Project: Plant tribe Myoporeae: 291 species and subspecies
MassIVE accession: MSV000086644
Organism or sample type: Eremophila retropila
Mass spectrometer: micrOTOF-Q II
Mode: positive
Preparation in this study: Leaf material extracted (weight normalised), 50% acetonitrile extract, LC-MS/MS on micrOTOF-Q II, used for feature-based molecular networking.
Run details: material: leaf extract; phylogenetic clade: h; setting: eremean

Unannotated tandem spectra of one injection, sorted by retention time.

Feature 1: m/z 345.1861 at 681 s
159.080 100
171.079 35
109.102 25
81.069 22
185.096 21
173.096 15
201.129 15
161.096 15
267.175 15
95.085 13
213.131 9
160.079 9
239.140 9
211.116 9
121.068 7
197.095 7
147.080 6
225.136 6
199.113 6
295.166 6
187.115 6
131.084 5
172.081 5
214.133 5
93.076 5
277.160 5
268.175 4
95.056 4

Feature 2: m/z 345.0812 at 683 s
312.063 100
159.081 70
330.071 65
329.064 58
109.101 55
287.054 43
284.068 34
311.053 34
295.062 33
81.072 31
315.050 29
313.092 27
161.094 22
171.088 22
267.173 21
331.077 21
173.097 21
95.085 19
269.047 17
201.125 15
211.109 14
199.118 13
239.141 13
296.066 13
67.051 13
225.124 13
185.093 12
300.113 12

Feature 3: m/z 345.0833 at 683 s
312.063 100
330.075 69
329.067 57
311.054 26
159.080 25
315.045 24
295.064 23
313.065 20
284.071 17
287.058 17
109.100 16
331.073 12
185.095 10
269.046 9
171.080 8
288.049 6
81.069 6
301.164 6
267.171 6
173.093 6
187.065 6
312.176 6
268.190 5
270.038 5
314.089 5
229.141 5
301.080 5
95.086 5

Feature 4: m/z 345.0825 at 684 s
312.063 100
330.073 66
329.066 59
287.055 31
295.060 30
311.055 28
284.065 21
315.051 19
313.066 16
331.076 15
269.044 14
288.052 7
159.081 6
316.049 6
300.064 5
297.044 4
254.060 4
314.077 4
285.068 3
296.071 3
95.081 3
301.070 3
187.113 3
131.084 3
237.061 2
121.029 2
270.054 2
267.096 2

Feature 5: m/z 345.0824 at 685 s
312.063 100
330.072 83
329.065 68
287.054 39
311.056 30
315.048 22
295.062 21
313.066 20
284.068 14
269.043 13
331.077 13
296.059 7
316.060 4
301.073 4
288.070 4
314.064 3
121.028 3
283.057 3
267.068 3
285.076 3
183.026 2
255.060 2
297.037 2
300.062 2
266.058 2
302.075 2

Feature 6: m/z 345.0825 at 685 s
312.063 100
330.072 64
329.067 52
287.054 31
311.055 26
295.060 21
315.052 17
313.067 17
284.069 13
269.044 12
331.073 11
296.062 5
300.065 4
288.060 4
301.071 3
285.073 3
314.062 3
316.050 2
283.057 2
121.029 2
267.066 2
270.050 2

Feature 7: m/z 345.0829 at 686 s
312.063 100
330.073 59
329.065 58
311.055 24
287.057 22
295.060 21
313.066 17
315.051 16
284.067 14
269.046 11
331.076 10
288.058 5
296.062 4
300.062 3
301.067 3
314.068 3
285.074 2
316.057 2

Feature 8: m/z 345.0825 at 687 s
312.062 100
330.073 67
329.065 56
287.056 29
311.056 25
295.061 21
313.068 18
284.067 15
315.051 15
269.045 12
331.077 11
296.064 4
316.058 4
288.060 4
283.058 3
285.071 3
301.069 3
297.046 3
314.073 2
300.061 2
121.028 2

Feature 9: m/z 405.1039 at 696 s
375.066 100
390.092 83
375.125 61
389.104 53
372.079 47
347.069 36
390.144 31
376.080 28
358.303 26
326.065 23
330.099 21
357.068 19

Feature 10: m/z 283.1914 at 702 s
185.096 100
227.145 74
270.051 55
212.115 50
199.113 34
242.062 33
213.124 32
209.129 27
171.116 21
199.151 18
186.095 17
184.089 16
83.105 15
83.084 14
270.132 14
172.077 14
175.072 14
180.086 14

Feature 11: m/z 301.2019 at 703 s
185.096 100
227.145 96
159.080 40
173.096 30
109.102 29
69.069 23
186.102 21
213.127 19
228.146 19
171.082 17
212.119 15
83.085 15
199.111 14
161.095 13
199.146 12
174.103 11
67.054 11
214.134 8
175.109 8
198.102 8
143.082 7
160.084 7
147.078 7
157.101 7
209.132 7
172.088 6
187.110 6
144.055 6

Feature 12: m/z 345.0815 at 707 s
330.072 100
312.062 50
284.066 46
109.102 21
313.070 17
256.074 14
331.074 13
285.079 12
329.069 9
95.086 7
315.056 6
301.073 5
329.159 5
213.111 4
135.042 4
173.108 4
244.111 4
311.057 4
159.051 4
297.100 4
203.089 4
281.048 4
121.100 4
261.104 4
265.109 4
281.013 3
296.072 3

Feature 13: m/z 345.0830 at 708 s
330.073 100
312.062 60
284.067 54
331.074 28
256.073 24
313.065 22
285.073 14
109.101 11
329.059 8
315.085 5
257.077 5
332.094 5
300.065 5
135.045 4
301.071 4
315.047 4
343.106 4
193.116 4
93.078 3
148.047 3
287.056 3
313.123 3
281.033 3
245.086 3
227.133 3
311.063 3
189.160 2
107.083 2

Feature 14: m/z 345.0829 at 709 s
330.074 100
312.065 69
284.068 52
256.072 23
331.076 17
313.067 13
285.072 9
329.066 8
109.102 7
301.072 4
135.042 4
281.044 4
287.055 4
343.074 4
257.091 3
315.084 3
311.163 3
175.077 3
300.065 3

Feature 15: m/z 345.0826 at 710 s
330.074 100
312.062 69
284.068 57
256.073 18
331.079 17
313.068 14
285.069 13
109.101 8
329.067 5
332.083 4
257.075 3
300.064 3
315.082 3
135.046 3
301.064 3
281.058 2
315.049 2
286.072 2

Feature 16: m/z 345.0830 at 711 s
330.074 100
312.063 75
284.068 60
256.073 26
331.077 17
313.069 13
109.101 10
285.072 10
329.066 6
135.042 4
257.072 3
193.080 3
315.048 3
281.041 2
301.066 2
287.051 2
332.080 2
300.060 2

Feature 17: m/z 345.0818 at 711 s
330.073 100
312.062 65
284.067 55
256.073 22
331.077 16
313.066 12
109.102 11
285.068 9
329.067 6
257.076 5
343.076 3
135.043 3
300.062 3
315.054 3
301.067 3
67.054 3
302.074 2
314.080 2
281.050 2
287.062 2
316.084 2

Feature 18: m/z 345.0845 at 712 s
330.073 100
312.064 70
284.070 57
256.071 24
109.101 23
331.082 14
285.069 10
313.067 10
329.067 6
257.077 5
67.056 4
193.083 4
135.043 3
301.064 3
311.168 3
332.074 3
245.080 3
300.062 3
95.084 2
219.065 2
281.050 2
287.062 2
315.054 2
301.192 2
302.078 2
227.070 2
199.077 2
230.133 2

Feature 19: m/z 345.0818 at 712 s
330.074 100
312.063 78
284.068 68
109.101 29
256.074 27
331.074 20
285.069 16
313.069 13
329.071 11
257.076 5
193.086 5
173.098 3
301.068 3
314.059 3
217.096 3
67.056 3
300.059 3
332.074 3
95.081 3
281.039 2
135.041 2
237.091 2
283.183 2
110.106 2
228.074 2
263.099 2

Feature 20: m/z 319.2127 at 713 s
173.097 100
175.113 82
185.093 44
213.125 39
161.094 33
159.081 29
171.081 28
199.111 27
201.125 21
69.069 20
145.101 19
109.102 18
227.145 13
174.099 12
95.086 11
214.129 11
187.113 10
121.064 10
81.068 10
123.117 9
172.088 9
176.117 9
145.066 9
160.083 8
198.102 7
135.083 7
158.076 6
117.077 6

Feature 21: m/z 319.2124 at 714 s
173.096 100
175.112 71
159.081 47
185.096 45
161.096 41
213.128 35
171.080 33
199.112 30
69.069 20
227.142 19
201.129 18
109.101 14
147.080 14
121.065 13
187.112 12
145.100 11
174.102 11
158.072 10
176.115 9
186.100 8
214.134 8
83.085 8
81.069 8
283.206 7
172.085 7
160.085 6
200.117 6
162.099 6

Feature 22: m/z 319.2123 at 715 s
173.096 100
175.112 66
185.096 43
159.080 41
213.127 38
161.096 37
171.080 32
199.111 28
227.143 20
69.069 20
201.127 16
109.102 15
174.099 14
147.080 12
121.064 12
145.100 11
187.111 10
158.073 10
176.115 10
283.203 8
214.130 8
95.085 7
172.086 7
160.085 6
186.101 6
81.070 6
200.116 5
198.104 5

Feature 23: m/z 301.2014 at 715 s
185.095 100
175.112 90
161.095 84
199.111 74
213.125 73
171.081 56
173.095 56
159.080 46
227.142 37
283.207 30
201.129 29
69.070 28
109.100 27
186.099 22
121.066 20
160.081 18
95.087 16
214.130 15
81.070 14
147.079 14
187.114 13
284.212 13
67.055 12
241.157 12
200.112 12
172.081 11
184.092 11
176.113 11

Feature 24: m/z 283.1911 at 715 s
185.096 100
213.127 91
171.082 81
199.108 67
227.144 56
173.097 42
159.082 42
201.127 39
186.099 29
109.099 27
187.113 26
69.071 24
228.149 24
214.129 23
241.159 21
172.084 19
200.112 19
198.102 19
175.111 18
105.067 18
184.089 15
202.130 14
147.084 14
161.098 13
81.069 13
197.096 12
121.073 11
67.053 11

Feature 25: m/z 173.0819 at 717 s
158.073 100
105.070 40
129.071 31
157.064 27
155.085 25
145.099 23
130.078 23
121.063 19
115.054 18
145.065 18
159.076 16
146.071 15
160.087 14
91.055 14
128.062 13
131.048 9
117.070 8
153.070 7
147.077 6
116.058 6
119.084 6
131.085 6
79.054 5
143.085 5
141.067 4
132.059 4
103.055 4
146.105 4

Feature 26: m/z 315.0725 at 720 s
300.065 100
301.063 15
213.127 12
159.080 12
185.093 9
173.101 8
109.102 7
241.119 7
212.123 7
187.111 7
161.093 7
201.131 7
171.115 5
177.086 5
67.051 5
123.116 5
223.095 5
241.173 5
145.089 5
283.214 5
169.005 5
167.997 5

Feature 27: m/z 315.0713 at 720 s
300.064 100
301.065 16
173.099 10
171.083 7
168.001 7
213.125 6
185.093 6
227.130 5
105.069 5
109.102 4
187.081 4
192.122 3
181.102 3
161.115 3
167.079 3
199.104 3

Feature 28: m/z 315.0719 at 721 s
300.063 100
301.066 18
168.008 4
175.113 3
213.122 3
173.094 3
185.091 3
302.063 2
161.098 2

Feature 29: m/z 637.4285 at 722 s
301.213 100
283.207 69
319.227 38
284.210 25
161.095 24
302.224 15
173.097 14
175.113 14
227.142 14
109.100 7
320.224 7
113.095 6
245.163 5
213.133 4
271.204 4
162.101 4
201.145 4
241.161 4
191.105 4
95.087 4
228.133 3
176.115 3
159.083 3
285.206 3
172.114 3
187.128 3
160.113 2
147.083 2

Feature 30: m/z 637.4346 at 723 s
301.214 100
283.207 73
284.208 19
302.218 19
319.228 18
161.093 16
175.113 14
173.098 10
245.157 7
320.229 5
227.142 5
228.145 5
241.156 5
201.127 5
109.103 4
213.130 4
303.233 4
113.099 3
69.069 3
191.104 3
174.101 3
111.114 3
159.082 3
162.095 3
215.146 3
187.113 2
257.188 2
289.214 2

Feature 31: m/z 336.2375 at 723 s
227.142 100
173.095 44
161.097 37
175.114 34
185.094 32
245.155 30
159.079 29
283.210 28
109.102 27
201.130 23
228.144 18
171.082 16
213.128 16
199.118 13
121.062 13
69.071 11
172.082 11
215.142 10
187.110 10
284.206 9
81.068 9
133.100 8
105.067 8
176.112 7
95.087 7
209.135 6
174.095 6
186.098 6

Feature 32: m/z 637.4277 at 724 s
283.206 100
301.216 83
175.111 32
284.207 29
161.096 22
319.226 21
302.224 18
173.099 16
227.144 16
245.156 13
284.243 13
320.233 9
109.098 8
95.086 7
113.095 5
213.122 5
271.203 4
162.099 4
246.152 4
285.210 4
201.131 3
110.105 3
159.083 3
174.122 3
241.225 3
303.727 3
303.215 3
228.159 3

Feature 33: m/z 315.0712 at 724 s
300.064 100
301.066 16
168.005 3
269.084 3
241.120 2

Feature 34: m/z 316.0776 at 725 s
300.064 100
173.097 15
301.068 14
168.002 7
175.115 7
161.096 6
213.128 6
185.093 5
227.139 4
211.110 4
69.070 4
109.103 3
159.079 3
302.075 3
199.114 3
95.083 3
171.076 3
241.125 3
145.064 3
299.196 2
213.087 2
158.075 2
283.207 2
201.126 2
131.091 2

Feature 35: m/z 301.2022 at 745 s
227.144 100
185.096 91
161.097 51
173.097 48
159.081 38
228.148 25
109.100 24
213.128 22
199.114 20
175.113 19
69.071 16
171.080 15
199.147 15
186.102 14
215.151 12
212.122 11
283.204 10
201.126 9
283.243 9
121.064 8
214.137 8
174.105 8
177.090 7
135.080 7
158.070 7
241.156 7
160.082 7
200.111 7

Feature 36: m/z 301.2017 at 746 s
227.144 100
185.095 88
173.094 65
161.095 57
159.081 50
109.100 38
171.080 29
213.124 28
228.145 27
175.112 27
199.112 23
212.117 21
69.069 21
201.128 17
198.111 13
186.103 12
200.113 12
215.142 12
283.204 12
187.112 12
145.098 11
121.065 10
147.080 10
83.085 10
157.100 10
172.085 10
174.107 10
241.158 9

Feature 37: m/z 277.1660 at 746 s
161.095 100
175.112 53
121.064 40
173.097 39
185.096 37
159.080 34
147.079 34
171.082 21
215.142 18
199.111 13
162.099 12
105.068 11
133.066 11
135.080 10
85.064 10
81.070 9
146.074 8
158.069 8
212.118 8
160.086 8
95.085 8
133.105 7
176.113 7
119.084 7
187.112 6
213.138 5
186.101 5
145.061 5

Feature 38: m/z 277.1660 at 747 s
161.096 100
175.112 54
121.064 39
185.094 26
147.080 23
173.098 20
159.079 20
199.114 19
171.083 11
215.141 10
145.066 9
162.103 8
105.070 8
81.070 7
95.085 7
133.066 6
241.162 6
85.064 6
131.085 6
176.112 5
160.089 5
213.127 5
212.118 5
143.083 4
67.054 4
135.081 4
226.145 4
187.112 4

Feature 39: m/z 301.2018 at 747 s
227.142 100
185.096 91
173.097 52
161.096 51
159.079 41
213.130 23
199.115 23
171.082 22
175.111 21
69.070 20
109.101 17
228.149 17
212.117 17
241.159 15
147.079 15
214.141 13
201.129 13
283.203 13
81.069 12
160.084 12
215.144 12
83.086 11
123.115 10
172.082 10
198.105 9
186.102 8
174.102 7
225.127 7

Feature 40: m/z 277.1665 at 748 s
161.096 100
175.111 44
185.096 29
159.080 26
147.081 25
173.095 22
121.067 20
171.079 12
105.071 11
199.110 11
133.064 9
162.095 9
215.146 8
145.066 8
135.080 8
213.127 7
146.068 7
95.086 7
157.099 7
81.068 7
186.100 6
212.123 6
176.115 6
158.073 5
85.066 5
67.054 5
91.054 5
241.163 5

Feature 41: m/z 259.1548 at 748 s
161.094 100
175.110 44
185.097 36
121.065 30
213.127 22
171.080 19
173.096 17
184.087 17
212.119 17
197.094 16
159.080 15
162.102 15
147.083 15
199.107 15
133.101 11
195.102 11
176.112 11
160.091 11
225.147 10
198.106 9
186.106 9
169.074 9
203.134 8
183.079 8
81.068 8
95.085 8
146.070 8
187.112 7

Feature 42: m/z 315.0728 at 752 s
300.064 100
301.062 22
173.099 14
225.132 10
189.090 8
285.042 7
95.087 7
175.113 6
109.102 6
213.131 6
177.093 6
199.118 6
159.081 5
161.096 5
171.083 5
198.104 5
299.058 5
203.103 5
185.094 4
201.099 4
69.071 4
285.184 4
67.054 4
137.060 4
215.107 3
207.121 3
243.142 3
197.095 3

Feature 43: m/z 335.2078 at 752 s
161.095 100
227.144 83
173.095 68
175.113 60
185.097 48
159.079 37
189.089 33
121.063 32
147.079 31
199.113 31
69.069 28
213.126 24
109.102 24
157.066 23
215.146 21
171.081 20
201.121 17
81.071 17
212.120 16
245.148 15
145.103 13
187.110 13
228.156 13
172.089 12
143.083 11
163.075 10
225.123 10
283.206 10

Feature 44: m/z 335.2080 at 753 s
161.097 100
227.143 91
173.097 81
175.111 65
185.096 55
159.080 40
157.063 32
121.064 28
147.081 26
189.089 26
171.082 25
199.113 24
228.146 23
215.142 23
109.102 23
201.125 23
69.069 21
137.060 20
213.133 18
177.095 16
81.070 16
174.101 15
187.075 15
212.118 13
129.070 12
95.087 12
187.109 12
245.156 11

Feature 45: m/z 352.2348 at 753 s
227.143 100
161.096 85
159.079 44
185.098 39
245.156 38
173.096 37
228.149 35
283.208 34
175.111 31
109.097 23
213.123 22
215.147 21
171.076 21
201.132 21
241.158 20
121.064 18
177.090 16
147.081 15
174.097 15
162.104 14
175.073 13
216.143 13
157.079 11
137.059 11
199.103 11
69.069 10
212.121 10
299.194 10

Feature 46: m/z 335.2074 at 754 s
161.097 100
227.144 97
173.096 80
175.112 70
185.097 54
159.081 44
157.066 38
121.064 33
109.102 30
199.110 24
171.079 23
213.127 23
81.069 22
215.146 22
228.145 21
147.080 21
69.070 19
175.074 19
201.128 19
245.155 16
177.091 15
174.102 15
137.061 13
162.100 13
187.108 12
212.120 12
189.091 12
187.075 10

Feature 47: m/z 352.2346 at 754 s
227.141 100
161.094 83
173.097 83
159.080 41
175.110 37
185.098 37
283.203 35
245.151 31
199.113 30
171.080 30
213.126 26
121.065 25
201.124 21
228.149 20
137.059 19
109.102 18
157.065 16
81.066 16
215.145 16
174.101 14
69.067 13
187.112 12
162.099 12
163.072 11
177.093 11
83.086 10
110.107 10
229.149 10

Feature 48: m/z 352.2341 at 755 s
227.141 100
161.096 93
185.094 51
173.097 41
245.151 31
175.112 30
213.126 27
171.081 26
215.148 26
283.209 25
159.079 25
228.144 21
121.064 20
109.102 20
177.091 19
199.112 18
187.112 15
174.099 13
137.057 13
69.069 13
162.104 13
201.128 11
81.068 11
172.085 11
284.205 10
147.080 10
127.111 10
241.156 9

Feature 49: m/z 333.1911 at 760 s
189.091 100
109.101 70
161.094 47
227.145 30
185.096 29
173.096 25
315.196 25
159.080 25
177.090 23
187.074 23
175.075 23
201.092 22
285.186 21
243.138 21
215.103 20
171.081 19
137.061 18
175.113 18
205.084 18
121.066 17
213.123 16
207.100 16
95.084 15
229.130 15
174.064 15
157.065 14
199.114 14
190.096 13

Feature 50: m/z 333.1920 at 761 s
189.091 100
109.102 72
315.193 52
187.076 41
175.074 36
161.097 30
173.095 29
215.106 25
201.090 23
207.099 23
245.116 23
157.063 22
177.093 22
285.187 22
227.145 21
69.069 21
185.094 20
163.074 18
213.093 18
229.120 17
143.086 17
159.083 17
137.060 16
193.084 16
231.114 15
67.053 15
174.099 15
153.053 14

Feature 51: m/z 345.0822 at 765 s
330.076 100
329.068 29
312.065 28
287.055 26
315.049 26
281.048 18
313.071 14
331.068 13
279.126 10
95.088 10
177.050 9
209.092 9
216.086 7
284.063 7
297.151 7
331.133 7
251.146 6
288.084 6
215.070 6
330.181 6
316.046 5
241.111 5
259.067 5
109.109 5
214.087 5
285.087 5
175.075 4
269.081 4
